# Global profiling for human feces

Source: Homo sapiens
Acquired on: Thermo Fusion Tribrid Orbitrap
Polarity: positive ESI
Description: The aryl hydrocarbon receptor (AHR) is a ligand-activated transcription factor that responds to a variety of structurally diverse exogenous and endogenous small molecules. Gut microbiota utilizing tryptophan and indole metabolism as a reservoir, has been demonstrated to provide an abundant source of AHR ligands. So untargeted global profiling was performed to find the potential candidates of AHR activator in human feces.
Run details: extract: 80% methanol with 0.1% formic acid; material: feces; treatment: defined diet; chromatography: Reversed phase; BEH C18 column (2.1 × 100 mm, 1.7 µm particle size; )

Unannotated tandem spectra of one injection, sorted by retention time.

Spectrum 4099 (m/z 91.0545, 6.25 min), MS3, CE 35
65.0388:55 91.0545:100

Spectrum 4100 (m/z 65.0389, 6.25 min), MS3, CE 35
51.0233:34 51.0789:31 51.3065:28 51.6316:29 51.7641:30 55.5800:28 57.2776:26 57.4919:31 57.8662:30 58.9901:26 59.5453:28 59.7258:25 63.5210:25 65.0388:100

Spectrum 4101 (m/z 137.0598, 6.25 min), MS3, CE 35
53.6357:92 55.4903:85 56.0249:88 56.2125:98 57.6469:87 60.3898:94 64.3577:89 64.9057:96 67.9619:91 71.3459:96 75.9333:91 92.0526:100 105.0004:94 110.8031:87

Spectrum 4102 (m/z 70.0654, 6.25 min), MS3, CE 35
60.6012:6 70.0654:100

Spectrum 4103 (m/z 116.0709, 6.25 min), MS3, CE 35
57.3367:95 59.7009:100 64.1332:92

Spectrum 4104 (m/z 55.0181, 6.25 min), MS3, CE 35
50.1348:91 50.1487:92 50.3019:100 51.4870:94 53.4804:94

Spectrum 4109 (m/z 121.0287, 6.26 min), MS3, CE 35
65.0389:100 93.0336:12 111.0443:23 121.0255:38

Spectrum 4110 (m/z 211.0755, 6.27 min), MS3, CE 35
55.0181:5 141.0715:5 148.1799:10 153.0701:15 155.0862:15 165.0701:38 168.0573:7 171.0451:13 178.2633:13 178.3014:10 183.0806:19 211.0757:100

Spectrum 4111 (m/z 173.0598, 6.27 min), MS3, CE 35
80.6242:30 81.6441:28 91.0544:53 100.9360:29 105.0337:35 115.0545:95 117.0706:46 145.0653:100 148.1838:49

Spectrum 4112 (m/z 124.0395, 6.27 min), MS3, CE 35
53.0388:7 57.9883:5 64.9716:5 76.5858:5 78.0343:21 80.0496:57 94.5334:5 96.0446:12 124.0397:100

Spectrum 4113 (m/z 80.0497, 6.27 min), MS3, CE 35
53.0386:18 80.0497:100

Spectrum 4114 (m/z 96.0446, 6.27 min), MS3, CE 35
53.9950:4 68.0496:10 73.5730:4 78.0342:15 96.0447:100

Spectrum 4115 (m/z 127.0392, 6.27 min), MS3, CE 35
53.0389:13 62.9214:5 103.2252:4 109.0285:9 127.0389:100

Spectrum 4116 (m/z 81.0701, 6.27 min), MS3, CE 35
51.2583:43 53.0390:100 76.7329:43 79.0544:88 81.0700:62

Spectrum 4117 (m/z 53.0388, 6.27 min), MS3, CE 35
50.4152:53 50.4466:49 50.5799:49 50.9257:58 51.0234:100

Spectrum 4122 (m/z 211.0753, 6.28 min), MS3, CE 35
54.8769:16 60.7057:13 148.1756:24 165.0699:38 168.0567:15 178.2935:49 183.0814:19 211.0764:100

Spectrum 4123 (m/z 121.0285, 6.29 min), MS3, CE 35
52.4127:17 60.2140:17 64.0405:18 64.0888:17 65.0386:100 74.4763:18 79.5399:21 89.1777:20 89.6445:18 94.1615:17 102.7771:18 109.2356:19 119.0651:21 121.0281:20

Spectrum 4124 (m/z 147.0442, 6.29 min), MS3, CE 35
91.0550:100 119.0491:52

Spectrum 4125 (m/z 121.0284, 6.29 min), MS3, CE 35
65.0392:100 76.5948:31 95.4116:31

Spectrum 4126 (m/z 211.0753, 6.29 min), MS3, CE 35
148.1638:34 148.1882:54 178.2916:100 211.0763:67

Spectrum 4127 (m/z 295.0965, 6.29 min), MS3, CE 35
74.3596:24 93.2818:26 148.1703:67 148.1950:25 178.2883:100 180.6572:21

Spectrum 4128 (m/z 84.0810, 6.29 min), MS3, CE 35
55.0546:5 56.0497:32 67.0547:4 82.0657:8 84.0810:100

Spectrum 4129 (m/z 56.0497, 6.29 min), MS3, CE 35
50.7316:83 52.4085:100 53.0498:88 53.2509:94 53.5784:94 54.2968:80

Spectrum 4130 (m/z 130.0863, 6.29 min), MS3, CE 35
112.0350:100

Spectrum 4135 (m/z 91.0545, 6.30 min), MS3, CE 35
51.5737:4 65.0389:54 81.5303:4 91.0545:100

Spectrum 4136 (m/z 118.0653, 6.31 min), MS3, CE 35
84.4351:3 89.6636:4 90.0470:9 91.0545:49 118.0652:100

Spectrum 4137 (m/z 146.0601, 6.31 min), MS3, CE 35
55.1072:43 83.0222:41 102.5392:39 146.0600:100

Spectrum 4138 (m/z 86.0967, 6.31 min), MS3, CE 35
52.5538:19 71.2387:17 86.0964:100

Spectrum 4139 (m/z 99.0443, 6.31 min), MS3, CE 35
57.3988:100 58.6822:71 62.6395:77 67.2121:93 67.3420:80 68.3802:76 72.6592:87 72.6722:82 75.0424:75 75.9405:81 81.3681:77 83.0192:75 87.4923:77 91.9713:84

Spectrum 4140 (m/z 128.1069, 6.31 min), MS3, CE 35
62.1912:100 78.0099:88 120.7210:94
